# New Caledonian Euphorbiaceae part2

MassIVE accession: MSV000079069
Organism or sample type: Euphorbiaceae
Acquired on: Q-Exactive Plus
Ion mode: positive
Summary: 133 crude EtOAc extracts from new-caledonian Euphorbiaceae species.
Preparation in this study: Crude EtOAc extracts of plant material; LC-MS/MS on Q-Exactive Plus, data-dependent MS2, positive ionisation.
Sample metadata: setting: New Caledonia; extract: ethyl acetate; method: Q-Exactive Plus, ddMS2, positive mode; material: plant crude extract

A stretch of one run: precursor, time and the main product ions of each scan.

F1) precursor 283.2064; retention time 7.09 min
dominant at m/z 123.1173; 283.2063.
major at m/z 145.0652; 195.1174.
minor at m/z 55.0551; 69.0707; 83.0863; 95.0862; 181.1016; 187.1123; 199.1123; 209.1331; 223.1487; 265.1957.

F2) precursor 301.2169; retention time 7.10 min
dominant at m/z 163.0757; 177.0914; 259.1697.
major at m/z 171.0808; 189.0914; 241.1592; 283.2062.
minor at m/z 69.0707; 109.1018; 179.1069; 185.0964; 189.1277; 203.1071; 213.1280.

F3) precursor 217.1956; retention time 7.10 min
dominant at m/z 95.0861; 109.1017; 161.1328; 217.1955.
major at m/z 81.0706; 105.0705; 107.0861; 119.0860; 121.1016; 123.1173; 133.1015; 147.1171; 175.1485.
minor at m/z 69.0706.

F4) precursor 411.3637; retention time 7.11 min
dominant at m/z 95.0863; 109.1018; 121.1018; 135.1173; 229.1958.
major at m/z 81.0707; 107.0862; 119.0862; 133.1017; 149.1331; 161.1331; 163.1487; 189.1644; 215.1801.

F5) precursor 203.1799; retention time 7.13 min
dominant at m/z 147.1174; 203.1804.
major at m/z 95.0863; 105.0706; 107.0863; 109.1020; 119.0862; 133.1019; 161.1331.
minor at m/z 69.0708; 81.0708; 93.0707; 121.1019; 175.1490.

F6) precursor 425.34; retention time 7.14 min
dominant at m/z 95.0863; 109.1019; 121.1018.
major at m/z 81.0707; 107.0863; 123.1175; 133.1018; 135.1175; 137.1330; 147.1174; 149.1329; 161.1331; 175.1488; 189.1643.

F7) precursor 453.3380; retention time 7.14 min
dominant at m/z 81.0708; 95.0864; 107.0864; 109.1020; 121.1020; 175.1489; 189.1645.
major at m/z 119.0864; 133.1016; 135.1177; 149.1332; 161.1332; 177.1647; 201.1647.

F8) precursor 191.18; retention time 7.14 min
dominant at m/z 95.0864; 121.1019; 135.1175; 191.1805.
major at m/z 69.0708; 107.0863; 109.1020.
minor at m/z 55.0552; 81.0708; 83.0865; 93.0708; 97.1020; 123.1176; 149.1333.

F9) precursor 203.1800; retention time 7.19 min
dominant at m/z 203.1805.
major at m/z 95.0864; 105.0707; 107.0863; 109.1020; 119.0863; 133.1019; 147.1175; 161.1333.
minor at m/z 69.0708; 81.0708; 93.0708; 121.1019; 175.1493.

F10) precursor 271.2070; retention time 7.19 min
dominant at m/z 85.0657; 147.1176; 271.2068.
major at m/z 111.0813; 183.1176; 187.1490.
minor at m/z 57.0708; 95.0865; 109.1021; 119.0862; 149.1331; 197.1332; 201.1281; 253.1967.

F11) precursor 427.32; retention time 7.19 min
dominant at m/z 69.0708; 81.0708; 95.0864.
major at m/z 57.0709; 83.0865; 107.0863; 109.1020; 121.1020; 123.1175; 133.1021; 135.1177; 137.1332; 147.1178; 149.1333.

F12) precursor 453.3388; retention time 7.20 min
dominant at m/z 95.0863; 107.0863; 121.1019; 175.1487; 189.1645.
major at m/z 81.0708; 109.1020; 119.0863; 135.1175; 147.1176; 149.1330; 177.1644; 187.1490; 201.1644.

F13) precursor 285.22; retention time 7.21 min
dominant at m/z 285.2223.
major at m/z 123.1175; 147.0810; 197.1333.
minor at m/z 55.0552; 83.0864; 155.0861; 169.1019; 183.1177; 189.1282; 201.1282; 211.1492; 225.1646; 243.1753.

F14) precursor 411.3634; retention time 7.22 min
dominant at m/z 81.0706; 95.0862; 109.1018; 135.1172; 147.1172; 189.1643.
major at m/z 107.0861; 119.0860; 121.1017; 133.1015; 149.1330; 161.1329; 163.1485; 203.1800.

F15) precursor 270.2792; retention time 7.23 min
dominant at m/z 57.0706; 71.0861; 158.1539; 270.2789.
minor at m/z 64.0324; 159.1574.
trace at m/z 58.0740; 69.0705; 72.0893; 95.0859; 109.1016; 119.0855; 133.1013; 147.1171.

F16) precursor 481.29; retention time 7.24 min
dominant at m/z 355.2242; 481.2921.
minor at m/z 356.2276.
trace at m/z 89.0602; 95.0856; 133.0858; 149.0571.

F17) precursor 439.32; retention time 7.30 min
dominant at m/z 149.1326; 203.1797; 421.3103.
major at m/z 81.0705; 95.0861; 107.0859; 109.1016; 121.1015; 133.1015; 135.1170; 147.1170; 189.1639; 191.1432; 191.1797.

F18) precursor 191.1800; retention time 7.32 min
dominant at m/z 95.0861; 121.1016; 135.1172; 191.1799.
major at m/z 69.0706; 93.0705; 107.0861; 109.1017.
minor at m/z 55.0550; 64.0283; 81.0705; 83.0862; 97.1018; 149.1328.

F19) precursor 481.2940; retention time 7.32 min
dominant at m/z 355.2251; 481.2938.
minor at m/z 89.0603; 356.2282.
trace at m/z 69.0700; 81.0701; 95.0854; 109.1012; 133.0855; 135.1165; 149.0573; 161.1323.

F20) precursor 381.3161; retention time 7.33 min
dominant at m/z 81.0706; 95.0861; 107.0860; 121.1016; 135.1172; 149.1327; 161.1328; 163.1484; 175.1485; 189.1642.
major at m/z 109.1017; 119.0859; 133.1014; 147.1170.

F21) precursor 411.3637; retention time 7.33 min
dominant at m/z 95.0862; 109.1019.
major at m/z 81.0707; 107.0862; 121.1017; 123.1174; 133.1017; 135.1174; 149.1329; 161.1330; 163.1487; 175.1488; 189.1644; 203.1803.

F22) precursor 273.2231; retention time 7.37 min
dominant at m/z 273.2229.
major at m/z 163.1127.
minor at m/z 69.0709; 95.0865; 109.1021; 111.0814; 123.1178; 137.0970; 137.1334; 149.0970; 151.1127; 163.1490; 189.1287; 255.2122.

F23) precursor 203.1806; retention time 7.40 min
dominant at m/z 203.1811.
major at m/z 95.0867; 107.0867; 109.1024; 121.1023; 133.1023; 147.1180.
minor at m/z 69.0711; 81.0710; 93.0711; 105.0710; 119.0867; 161.1338; 175.1495.

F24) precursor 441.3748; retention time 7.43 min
dominant at m/z 95.0860; 107.0860; 109.1015; 121.1016; 177.1640.
major at m/z 81.0705; 123.1173; 133.1015; 135.1169; 137.1328; 147.1170; 149.1323; 175.1487; 189.1640.

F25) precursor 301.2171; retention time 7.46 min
dominant at m/z 123.1173; 179.1071; 205.1228; 217.1229; 301.2167.
major at m/z 81.0706; 95.0861; 163.0757; 165.0915; 231.1385; 259.1698.
minor at m/z 177.0915; 189.0914; 191.1071.

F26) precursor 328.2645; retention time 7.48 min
dominant at m/z 328.2645.
minor at m/z 190.1233.
trace at m/z 69.0708; 123.1174; 125.1330; 140.1439; 148.0759; 149.0966; 163.1123; 189.1280; 191.1267; 192.1392; 204.1390; 286.2173.

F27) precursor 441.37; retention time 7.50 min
dominant at m/z 81.0708; 95.0864; 107.0864; 109.1020; 121.1019; 123.1176.
major at m/z 133.1019; 135.1177; 137.1331; 147.1176; 149.1334; 161.1332; 177.1647; 233.1912.

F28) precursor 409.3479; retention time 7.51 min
dominant at m/z 81.0706; 95.0861; 107.0861; 109.1017; 121.1016.
major at m/z 119.0860; 133.1016; 135.1172; 147.1171; 161.1328; 175.1485; 177.1641; 187.1484; 189.1641.

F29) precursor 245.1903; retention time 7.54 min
dominant at m/z 107.0860; 121.1015; 227.1797; 245.1903.
major at m/z 93.0705; 95.0861; 109.1016; 119.0859; 133.1015; 147.1171; 159.1170; 161.1326; 185.1328; 187.1484.

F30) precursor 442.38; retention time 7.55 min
dominant at m/z 95.0869; 109.1026; 121.1026.
major at m/z 69.0712; 81.0712; 107.0869; 119.0870; 123.1182; 133.1026; 135.1183; 147.1184; 149.1341; 177.1658; 191.1815.
